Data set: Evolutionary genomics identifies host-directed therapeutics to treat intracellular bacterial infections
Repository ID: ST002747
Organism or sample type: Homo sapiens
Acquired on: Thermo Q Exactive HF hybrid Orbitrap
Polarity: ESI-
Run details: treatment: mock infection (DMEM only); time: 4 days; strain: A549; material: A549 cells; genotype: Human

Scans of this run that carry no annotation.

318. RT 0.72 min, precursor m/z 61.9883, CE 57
|MZ|Relative|
|-----|-----|
|60.3838|74|
|58.0880|79|
|57.3209|83|
|56.3788|72|
|55.4845|83|
|54.8161|90|
|54.5480|75|
|54.2549|70|
|54.2294|100|
|52.7477|73|
|52.4973|85|
|52.2514|82|
|51.8215|77|
|51.2605|88|
|51.0628|75|

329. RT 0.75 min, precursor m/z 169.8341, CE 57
|MZ|Relative|
|-----|-----|
|164.8539|97|
|135.4673|99|
|116.3321|100|

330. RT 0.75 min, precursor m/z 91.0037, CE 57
|MZ|Relative|
|-----|-----|
|87.2932|86|
|85.0281|90|
|84.0009|83|
|52.1920|100|

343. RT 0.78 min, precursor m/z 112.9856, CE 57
|MZ|Relative|
|-----|-----|
|105.4605|97|
|80.8150|88|
|60.5057|89|
|60.0689|84|
|59.3048|96|
|56.0346|93|
|55.2438|100|

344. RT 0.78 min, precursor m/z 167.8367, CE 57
|MZ|Relative|
|-----|-----|
|112.1671|93|
|85.4627|100|
|73.9800|90|
|54.7870|80|
|53.8478|78|

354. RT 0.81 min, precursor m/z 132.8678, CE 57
|MZ|Relative|
|-----|-----|
|130.9511|89|
|116.5010|100|
|76.1278|85|
|68.8928|89|
|57.3178|89|

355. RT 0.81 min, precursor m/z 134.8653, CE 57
|MZ|Relative|
|-----|-----|
|129.9053|100|
|105.0787|93|
|66.0830|91|
|63.0296|80|
|63.0259|90|
|60.8867|81|

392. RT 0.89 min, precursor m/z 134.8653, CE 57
|MZ|Relative|
|-----|-----|
|113.9053|91|
|83.9957|100|
|80.3416|92|
|69.6704|89|
|50.1269|99|

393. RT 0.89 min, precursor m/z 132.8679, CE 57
|MZ|Relative|
|-----|-----|
|103.4286|94|
|58.5145|79|
|56.6542|100|

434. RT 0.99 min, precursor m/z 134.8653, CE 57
|MZ|Relative|
|-----|-----|
|118.4444|100|
|104.8604|79|
|98.6197|75|
|93.7086|77|
|91.1733|82|
|80.7847|81|
|63.2287|77|
|56.4071|77|

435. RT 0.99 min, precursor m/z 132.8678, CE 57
|MZ|Relative|
|-----|-----|
|100.1880|100|
|61.6347|97|
|61.6124|97|

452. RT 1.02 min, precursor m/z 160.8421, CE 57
|MZ|Relative|
|-----|-----|
|160.8757|2|
|160.8421|100|
|160.8169|1|
|160.7985|1|

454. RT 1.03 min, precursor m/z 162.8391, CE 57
|MZ|Relative|
|-----|-----|
|162.8838|1|
|162.8714|1|
|162.8643|1|
|162.8391|100|
|162.8044|1|

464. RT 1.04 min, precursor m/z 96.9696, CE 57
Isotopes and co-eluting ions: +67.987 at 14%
|MZ|Relative|
|-----|-----|
|96.9698|12|
|79.9574|3|
|78.9591|100|

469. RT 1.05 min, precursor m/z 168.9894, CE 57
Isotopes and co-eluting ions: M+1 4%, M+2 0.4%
|MZ|Relative|
|-----|-----|
|168.9894|100|
|132.1216|2|
|125.0971|12|
|124.8856|10|
|86.9735|2|

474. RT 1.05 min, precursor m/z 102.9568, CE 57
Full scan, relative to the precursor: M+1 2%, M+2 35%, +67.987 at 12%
|MZ|Relative|
|-----|-----|
|87.9253|100|
|83.9991|26|
|75.7744|26|
|56.5907|23|

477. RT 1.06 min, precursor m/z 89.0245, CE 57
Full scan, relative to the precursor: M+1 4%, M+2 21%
|MZ|Relative|
|-----|-----|
|89.0244|100|
|78.8365|6|

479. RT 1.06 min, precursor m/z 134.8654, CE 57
|MZ|Relative|
|-----|-----|
|135.0452|2|
|134.8973|2|
|134.8654|100|
|134.8404|2|

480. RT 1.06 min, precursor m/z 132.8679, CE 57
|MZ|Relative|
|-----|-----|
|132.8678|100|
|115.9203|1|

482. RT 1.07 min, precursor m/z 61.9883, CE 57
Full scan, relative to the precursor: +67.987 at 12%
|MZ|Relative|
|-----|-----|
|61.9883|100|

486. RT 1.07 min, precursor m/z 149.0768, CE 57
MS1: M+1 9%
|MZ|Relative|
|-----|-----|
|149.0768|100|
|130.0603|1|
|121.0820|2|
|96.9602|1|
|62.9337|1|

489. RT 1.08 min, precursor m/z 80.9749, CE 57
|MZ|Relative|
|-----|-----|
|61.8906|100|

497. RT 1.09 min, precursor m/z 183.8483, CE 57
|MZ|Relative|
|-----|-----|
|183.8484|29|
|57.9755|100|

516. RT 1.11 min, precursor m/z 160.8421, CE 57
|MZ|Relative|
|-----|-----|
|160.8747|2|
|160.8421|100|
|160.8005|1|

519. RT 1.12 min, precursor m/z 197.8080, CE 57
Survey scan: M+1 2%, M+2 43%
|MZ|Relative|
|-----|-----|
|197.8080|75|
|162.8392|100|
|160.8422|37|

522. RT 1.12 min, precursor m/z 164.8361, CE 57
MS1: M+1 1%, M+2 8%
|MZ|Relative|
|-----|-----|
|164.8362|100|
|116.9955|1|
|106.1124|1|

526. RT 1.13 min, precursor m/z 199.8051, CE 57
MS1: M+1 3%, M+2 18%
|MZ|Relative|
|-----|-----|
|199.8051|100|
|164.8361|88|
|162.8391|93|

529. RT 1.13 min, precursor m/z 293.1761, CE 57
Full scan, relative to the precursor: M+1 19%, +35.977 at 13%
|MZ|Relative|
|-----|-----|
|293.1768|18|
|252.9847|3|
|236.1054|74|
|221.1547|100|
|220.1469|49|
|205.1229|12|
|204.1152|4|
|192.1148|8|
|177.0910|6|
|148.0530|22|
|143.1447|3|
|96.9601|5|
|94.0717|3|
|71.0139|9|
|57.9754|3|
|56.9813|3|
|53.9080|3|

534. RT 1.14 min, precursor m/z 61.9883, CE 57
|MZ|Relative|
|-----|-----|
|61.9883|100|

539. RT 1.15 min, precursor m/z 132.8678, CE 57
|MZ|Relative|
|-----|-----|
|132.8679|100|
|115.9206|7|
|99.9263|2|
|76.0472|1|
